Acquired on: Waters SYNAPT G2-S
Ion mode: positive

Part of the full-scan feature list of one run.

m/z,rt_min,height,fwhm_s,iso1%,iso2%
193.1056,0.16,4.9e2,8,-,-
135.1165,0.16,3.9e2,5,-,-
267.9509,0.17,5.5e2,10,-,-
239.9564,0.17,4.7e2,10,-,-
317.1036,0.17,3.1e2,7,-,-
376.8485,0.17,3.0e2,9,-,-
307.8588,0.17,2.7e2,5,-,-
307.1333,0.17,2.5e2,5,-,-
186.1847,0.21,3.3e2,7,-,-
218.9366,0.28,5.7e2,9,-,-
106.0045,0.31,7.0e3,7,-,-
140.9594,0.31,3.9e3,8,-,-
145.0353,0.31,1.8e3,12,-,-
104.0087,0.33,8.4e3,9,-,-
214.9170,0.33,7.8e3,8,-,-
158.0962,0.33,6.7e3,5,-,-
229.1408,0.33,5.5e3,9,-,-
307.0957,0.33,4.3e3,8,-,-
147.0308,0.33,3.4e3,7,-,-
445.2631,0.33,3.0e3,8,-,-
194.9356,0.33,2.9e3,6,-,-
401.2364,0.33,2.4e3,5,-,-
399.1222,0.33,2.4e3,8,-,-
219.0474,0.33,2.3e3,5,-,-
549.4140,0.33,1.8e3,9,-,-
840.6381,0.36,2.2e4,9,50,17
570.4195,0.36,2.1e4,7,45,-
616.4605,0.36,1.9e4,7,34,8
528.4087,0.36,1.6e4,7,25,-
520.3318,0.36,1.2e4,7,32,-
620.5080,0.36,1.2e4,8,40,-
564.3576,0.36,1.0e4,7,39,-
482.3675,0.36,9.4e3,7,36,-
748.5390,0.36,9.0e3,8,45,-
133.0859,0.36,9.0e3,7,-,-
230.8895,0.36,6.6e3,7,-,-
594.3675,0.36,6.5e3,7,50,-
638.3937,0.36,6.1e3,7,52,-
652.4092,0.36,5.9e3,7,47,-
473.2631,0.36,5.8e3,5,-,-
550.3413,0.36,5.7e3,7,-,-
682.4197,0.36,5.6e3,8,41,-
533.3156,0.36,4.2e3,8,-,-
489.2898,0.36,3.8e3,7,-,-
474.2621,0.36,3.8e3,7,-,-
440.3563,0.36,3.7e3,8,-,-
696.4361,0.36,3.7e3,7,54,-
576.4814,0.36,3.7e3,8,-,-
506.3158,0.36,3.5e3,7,-,-
577.3423,0.36,3.4e3,8,-,-
637.4664,0.36,3.1e3,7,52,-
546.3979,0.36,3.1e3,7,-,-
721.5048,0.36,3.1e3,10,-,-
621.3678,0.36,3.1e3,8,-,-
246.8618,0.36,2.9e3,6,-,-
511.3237,0.36,2.9e3,9,-,-
121.0284,0.36,2.8e3,8,-,-
534.3141,0.36,2.6e3,8,-,-
601.4369,0.36,2.5e3,6,-,-
659.9815,0.36,2.5e3,8,-,-
186.8998,0.36,2.3e3,5,-,-
681.4918,0.36,2.3e3,6,69,-
421.3136,0.36,2.3e3,7,-,-
438.3422,0.36,2.1e3,8,-,-
623.4488,0.36,2.0e3,8,-,-
440.8119,0.36,1.9e3,5,-,-
876.6231,0.36,1.9e3,6,-,-
265.1633,0.36,1.8e3,9,-,-
495.3793,0.36,1.7e3,9,-,-
530.2310,0.36,1.6e3,7,-,-
493.3528,0.36,1.5e3,7,-,-
674.5028,0.36,1.5e3,7,-,-
406.2467,0.36,1.4e3,7,-,-
584.4006,0.36,1.3e3,9,-,-
283.1799,0.38,3.0e5,8,19,2
228.2684,0.38,6.8e4,6,16,-
752.5857,0.38,4.5e4,8,44,13
256.2993,0.38,4.4e4,7,19,-
227.2002,0.38,4.3e4,9,17,-
123.0553,0.38,4.3e4,8,7,-
708.5599,0.38,4.2e4,8,43,12
305.1610,0.38,3.5e4,8,19,-
796.6118,0.38,3.3e4,8,47,16
664.5338,0.38,3.0e4,8,42,11
415.2103,0.38,3.0e4,7,29,-
288.2891,0.38,2.3e4,7,19,-
149.0233,0.38,2.1e4,7,8,-
269.0990,0.38,2.0e4,10,21,6
572.4343,0.38,1.8e4,7,28,-
526.3938,0.38,1.8e4,7,40,-
660.4865,0.38,1.7e4,7,35,-
614.4457,0.38,1.7e4,7,55,-
309.2780,0.38,1.6e4,11,23,-
284.3307,0.38,1.6e4,7,23,-
119.0856,0.38,1.5e4,7,9,-
244.2632,0.38,1.4e4,8,16,-
704.5121,0.38,1.3e4,8,36,11
372.2417,0.38,1.2e4,6,29,-
415.2525,0.38,1.2e4,7,29,-
658.4715,0.38,1.2e4,7,53,-
371.2268,0.38,1.2e4,7,-,-
884.6639,0.38,1.2e4,9,55,18
332.3303,0.38,1.1e4,7,26,-
476.3055,0.38,1.1e4,7,30,-
608.3869,0.38,1.0e4,9,38,-
316.3203,0.38,9.6e3,8,21,-
484.3830,0.38,9.5e3,7,33,-
459.2787,0.38,9.3e3,8,17,-
432.2789,0.38,8.9e3,7,24,-
381.2967,0.38,8.8e3,7,26,-
503.3050,0.38,7.9e3,8,42,-
327.2005,0.38,7.6e3,7,-,-
272.2940,0.38,7.0e3,8,-,-
547.3289,0.38,6.7e3,8,45,-
702.4984,0.38,6.6e3,8,67,-
177.1121,0.38,6.4e3,9,-,-
928.6903,0.38,6.3e3,8,51,-
281.1640,0.38,6.3e3,8,-,-
460.2721,0.38,6.2e3,7,-,-
295.1939,0.38,6.1e3,8,-,-
323.2247,0.38,6.0e3,9,-,-
591.3544,0.38,5.4e3,8,44,-
360.3615,0.38,5.3e3,7,-,-
427.3555,0.38,5.2e3,8,35,-
792.5641,0.38,5.1e3,7,47,-
516.2421,0.38,5.1e3,8,51,-
722.5037,0.38,5.1e3,7,59,-
388.2517,0.38,4.8e3,7,-,-
726.4457,0.38,4.7e3,7,51,-
465.3399,0.38,4.7e3,7,-,-
411.3609,0.38,4.6e3,9,37,-
324.2426,0.38,4.5e3,7,-,-
339.1977,0.38,4.4e3,8,-,-
89.0597,0.38,4.4e3,8,-,-
97.9688,0.38,4.3e3,7,-,-
310.3098,0.38,4.3e3,9,30,-
311.1661,0.38,4.3e3,6,-,-
443.2660,0.38,4.2e3,8,-,-
509.3667,0.38,4.2e3,8,45,-
746.5242,0.38,4.1e3,7,76,-
380.2240,0.38,4.0e3,7,-,-
106.0287,0.38,4.0e3,8,-,-
311.2932,0.38,3.9e3,9,-,-
105.0700,0.38,3.8e3,7,-,-
395.2050,0.38,3.7e3,8,-,-
599.4331,0.38,3.6e3,8,-,-
423.3301,0.38,3.6e3,7,-,-
467.3559,0.38,3.5e3,8,-,-
511.3816,0.38,3.5e3,8,-,-
597.4164,0.38,3.5e3,9,57,-
358.2269,0.38,3.4e3,7,-,-
217.1040,0.38,3.4e3,7,-,-
250.1772,0.38,3.3e3,10,-,-
770.4713,0.38,3.3e3,7,-,-
353.2654,0.38,3.3e3,8,-,-
163.0388,0.38,3.2e3,5,-,-
91.0545,0.38,3.2e3,8,-,-
836.5903,0.38,3.2e3,8,-,-
489.3375,0.38,3.1e3,9,-,-
221.1381,0.38,3.0e3,9,-,-
321.1342,0.38,3.0e3,8,-,-
441.3183,0.38,2.9e3,9,-,-
387.2428,0.38,2.9e3,7,-,-
634.4504,0.38,2.8e3,8,-,-
972.7173,0.38,2.8e3,8,58,-
440.2100,0.38,2.8e3,8,-,-
665.3929,0.38,2.8e3,8,54,-
678.4768,0.38,2.7e3,8,-,-
555.2969,0.38,2.7e3,8,-,-
740.4617,0.38,2.7e3,10,-,-
590.4247,0.38,2.7e3,8,-,-
304.3002,0.38,2.6e3,8,-,-
427.3159,0.38,2.6e3,9,-,-
593.4401,0.38,2.6e3,7,-,-
266.1719,0.38,2.6e3,8,-,-
599.3232,0.38,2.6e3,8,-,-
549.3354,0.38,2.5e3,8,-,-
161.1323,0.38,2.5e3,8,-,-
511.2714,0.38,2.5e3,10,-,-
557.4084,0.38,2.4e3,10,-,-
579.4227,0.38,2.4e3,6,-,-
790.5503,0.38,2.4e3,8,-,-
368.4243,0.38,2.4e3,9,-,-
823.3115,0.38,2.3e3,9,-,-
335.1666,0.38,2.3e3,6,-,-
423.2185,0.38,2.3e3,5,-,-
622.3656,0.38,2.3e3,7,-,-
304.2843,0.38,2.2e3,6,-,-
422.2929,0.38,2.2e3,8,-,-
467.2453,0.38,2.1e3,10,-,-
687.4836,0.38,2.1e3,8,-,-
443.3507,0.38,2.1e3,9,-,-
312.3254,0.38,2.1e3,9,-,-
814.4974,0.38,2.1e3,7,-,-
431.3500,0.38,2.1e3,9,-,-
766.5283,0.38,2.0e3,6,-,-
325.2724,0.38,2.0e3,9,-,-
784.4864,0.38,1.9e3,6,-,-
163.1480,0.38,1.9e3,8,-,-
920.6501,0.38,1.9e3,9,-,-
593.3627,0.38,1.8e3,8,-,-
689.4892,0.38,1.8e3,5,-,-
370.2690,0.38,1.8e3,6,-,-
421.2514,0.38,1.8e3,9,-,-
159.1166,0.38,1.8e3,8,-,-
502.3725,0.38,1.8e3,8,-,-
409.3447,0.38,1.8e3,9,-,-
230.2474,0.38,1.7e3,5,-,-
379.3032,0.38,1.7e3,8,-,-
403.2770,0.38,1.7e3,6,-,-
471.3377,0.38,1.7e3,7,-,-
499.3596,0.38,1.6e3,9,-,-
175.1482,0.38,1.6e3,10,-,-
179.0637,0.38,1.6e3,15,-,-
95.0856,0.38,1.6e3,12,-,-
336.3256,0.38,1.6e3,8,-,-
880.6174,0.38,1.6e3,7,-,-
964.6764,0.38,1.6e3,6,-,-
327.2283,0.38,1.5e3,5,-,-
1016.7439,0.38,1.5e3,8,-,-
391.2344,0.38,1.5e3,7,-,-
180.1742,0.38,1.4e3,8,-,-
141.9586,0.38,1.4e3,15,-,-
630.4770,0.38,1.3e3,6,-,-
674.4668,0.38,1.3e3,6,-,-
338.3411,0.40,1.1e5,9,23,4
453.1662,0.40,3.8e4,8,26,12
341.3043,0.40,3.3e4,9,23,-
437.1923,0.40,2.7e4,8,27,13
625.4631,0.40,1.5e4,9,45,-
313.2730,0.40,1.4e4,8,23,-
321.3145,0.40,1.1e4,9,26,-
487.3229,0.40,8.9e3,7,32,-
261.1302,0.40,8.6e3,7,-,-
299.2938,0.40,8.6e3,6,24,-
531.3492,0.40,7.6e3,7,31,-
271.2626,0.40,6.9e3,5,-,-
443.2960,0.40,6.7e3,7,28,-
349.1823,0.40,6.5e3,7,-,-
393.2087,0.40,6.3e3,7,-,-
445.3665,0.40,6.1e3,9,31,-
437.2341,0.40,5.7e3,7,-,-
360.3229,0.40,5.2e3,7,-,-
481.2609,0.40,4.6e3,7,-,-
429.3713,0.40,4.4e3,9,-,-
245.0782,0.40,4.3e3,7,-,-
647.4102,0.40,4.3e3,7,41,-
525.2868,0.40,4.2e3,7,-,-
619.4008,0.40,3.9e3,8,-,-
188.6474,0.40,3.9e3,5,-,-
577.3904,0.40,3.7e3,4,-,-
685.4651,0.40,3.6e3,9,62,-
399.2698,0.40,3.6e3,7,-,-
352.1928,0.40,3.6e3,8,-,-
569.3125,0.40,3.5e3,8,-,-
533.3630,0.40,3.2e3,7,-,-
303.3038,0.40,3.1e3,9,-,-
635.3793,0.40,3.1e3,8,61,-
641.4398,0.40,2.9e3,10,63,-
489.2078,0.40,2.9e3,9,-,-
555.4070,0.40,2.9e3,6,-,-
423.3601,0.40,2.7e3,8,-,-
679.4054,0.40,2.6e3,8,-,-
365.1555,0.40,2.5e3,8,-,-
285.0941,0.40,2.4e3,11,-,-
643.3490,0.40,2.4e3,9,-,-
265.2521,0.40,2.4e3,11,-,-
657.3646,0.40,2.4e3,4,-,-
709.4676,0.40,2.2e3,5,-,-
687.3751,0.40,2.2e3,10,-,-
731.4024,0.40,2.2e3,8,-,-
643.4602,0.40,2.2e3,8,64,77
441.3689,0.40,2.1e3,8,-,-
355.2978,0.40,2.1e3,8,-,-
409.1820,0.40,2.1e3,5,-,-
709.4194,0.40,2.0e3,9,-,-
413.3755,0.40,2.0e3,8,-,-
637.3896,0.40,2.0e3,8,-,-
226.1799,0.40,1.9e3,7,-,-
889.6211,0.40,1.9e3,5,-,-
507.3235,0.40,1.9e3,10,-,-
637.3038,0.40,1.9e3,10,-,-
497.2339,0.40,1.8e3,5,-,-
332.1913,0.40,1.8e3,6,-,-
541.2609,0.40,1.8e3,4,-,-
681.4163,0.40,1.8e3,5,-,-
353.2148,0.40,1.8e3,11,-,-
861.5693,0.40,1.8e3,6,-,-
421.2768,0.40,1.6e3,4,-,-
463.3484,0.40,1.6e3,6,-,-
775.4272,0.40,1.6e3,5,-,-
463.2989,0.40,1.6e3,10,-,-
570.4587,0.40,1.6e3,4,-,-
135.1166,0.40,1.5e3,10,-,-
413.3406,0.40,1.3e3,6,-,-
282.2786,0.40,1.3e3,11,-,-
554.3874,0.40,1.2e3,10,-,-
669.4892,0.41,1.4e4,6,45,17
713.5151,0.41,1.1e4,6,60,-
757.5415,0.41,8.1e3,8,64,-
581.4372,0.41,7.6e3,9,42,-
801.5679,0.41,5.4e3,9,79,-
575.3751,0.41,5.0e3,8,-,-
729.4898,0.41,4.4e3,9,45,33
773.5158,0.41,4.1e3,8,-,-
551.3273,0.41,4.1e3,9,42,-
371.7168,0.41,3.5e3,6,52,-
553.3923,0.41,3.5e3,9,-,-
621.4150,0.41,3.4e3,10,-,-
845.5931,0.41,3.1e3,8,82,-
495.2639,0.41,2.7e3,8,-,-
379.7029,0.41,2.6e3,6,-,-
397.3809,0.41,2.5e3,12,-,-
613.3389,0.41,2.4e3,6,-,-
817.5409,0.41,2.4e3,10,-,-
351.2004,0.41,2.1e3,9,-,-
173.1325,0.41,1.9e3,8,-,-
540.4606,0.41,1.7e3,8,-,-
198.1846,0.41,1.7e3,9,-,-
736.5902,0.41,1.7e3,4,-,-
415.3559,0.41,1.6e3,6,-,-
708.5080,0.41,1.6e3,6,-,-
631.4405,0.41,1.5e3,11,-,-
283.2625,0.41,1.4e3,11,-,-
402.3556,0.41,1.4e3,11,-,-
109.1013,0.41,1.2e3,10,-,-
100.9570,0.41,1.2e3,17,-,-
663.4518,0.43,4.7e4,12,43,12
685.4338,0.43,1.5e4,12,47,14
607.3892,0.43,9.7e3,12,-,-
537.4103,0.43,2.9e3,7,-,-
406.1718,0.43,2.1e3,14,-,-
395.3655,0.43,1.8e3,10,-,-
701.4073,0.45,1.7e4,13,48,21
615.4999,0.45,1.5e3,17,-,-
420.1867,0.45,9.8e2,11,-,-
392.1553,0.47,1.9e3,10,-,-
955.5648,0.47,1.3e3,5,-,-
704.4148,0.47,9.2e2,7,-,-
297.2169,0.54,5.6e2,10,-,-
430.3875,0.54,5.1e2,25,-,-
229.1185,0.54,4.6e2,4,-,-
217.1199,0.54,4.3e2,6,-,-
554.3714,0.55,4.8e2,15,-,-
198.9382,0.55,4.5e2,7,-,-
519.1418,0.55,4.0e2,20,-,-
705.5792,0.57,5.9e2,16,-,-
430.2450,0.57,5.4e2,5,-,-
130.0080,0.57,5.1e2,7,-,-
335.1245,0.57,4.5e2,12,-,-
210.1339,0.57,4.2e2,4,-,-
616.5018,0.59,8.3e2,15,-,-
272.8782,0.59,5.9e2,17,-,-
186.9224,0.59,5.6e2,9,-,-
653.4555,0.60,1.4e3,18,54,-
83.0857,0.60,4.5e2,22,-,-
173.9301,0.60,4.3e2,5,-,-
133.1008,0.60,4.0e2,5,-,-
136.0611,0.60,3.1e2,11,-,-
187.0973,0.62,5.7e2,10,-,-
437.2344,0.62,4.8e2,12,-,-
549.4853,0.62,4.7e2,19,-,-
80.9457,0.62,4.6e2,9,-,-
237.1837,0.62,4.2e2,12,-,-
373.1840,0.64,4.6e2,10,-,-
230.2469,0.64,4.1e2,8,-,-
193.1579,0.64,3.4e2,11,-,-
397.3804,0.67,6.7e2,8,-,-
819.6407,0.67,5.7e2,14,-,-
522.5950,0.67,4.7e2,8,-,-
168.1124,0.67,4.1e2,9,-,-
391.2831,0.67,3.6e2,6,-,-
230.1407,0.67,3.6e2,12,-,-
831.6844,0.67,3.5e2,7,-,-
197.8930,0.69,5.9e2,22,-,-
81.0447,0.69,4.2e2,9,-,-
151.1082,0.69,3.8e2,5,-,-
205.1062,0.69,3.5e2,6,-,-
817.6687,0.69,3.4e2,8,-,-
171.1232,0.71,4.7e2,8,-,-
525.2856,0.72,4.0e2,12,-,-
236.9379,0.72,3.8e2,13,-,-
213.1600,0.72,3.6e2,7,-,-
164.1032,0.72,3.5e2,9,-,-
226.8728,0.74,5.1e2,20,-,-
337.2343,0.74,4.1e2,9,-,-
503.3048,0.74,3.8e2,8,-,-
457.2898,0.76,5.6e2,19,-,-
217.1210,0.76,4.3e2,9,-,-
262.1778,0.76,4.0e2,5,-,-
432.2795,0.76,3.8e2,9,-,-
260.1615,0.76,3.4e2,11,-,-
341.1941,0.76,3.3e2,14,-,-
157.0453,0.78,6.3e2,11,-,-
239.9561,0.78,6.0e2,20,-,-
455.3353,0.78,3.8e2,17,-,-
98.0968,0.78,3.6e2,9,-,-
705.5855,0.79,5.5e2,6,-,-
359.2390,0.79,3.9e2,20,-,-
184.8850,0.83,9.4e2,6,-,-
137.0934,0.83,6.4e2,11,-,-
307.8598,0.83,4.5e2,7,-,-
123.0784,0.83,4.4e2,9,-,-
159.0662,0.83,3.1e2,7,-,-
95.0857,0.85,4.2e2,21,-,-
200.1857,0.85,3.8e2,9,-,-
284.3292,0.85,3.0e2,11,-,-
174.0775,0.86,5.8e2,5,-,-
220.1150,0.90,6.8e2,4,-,-
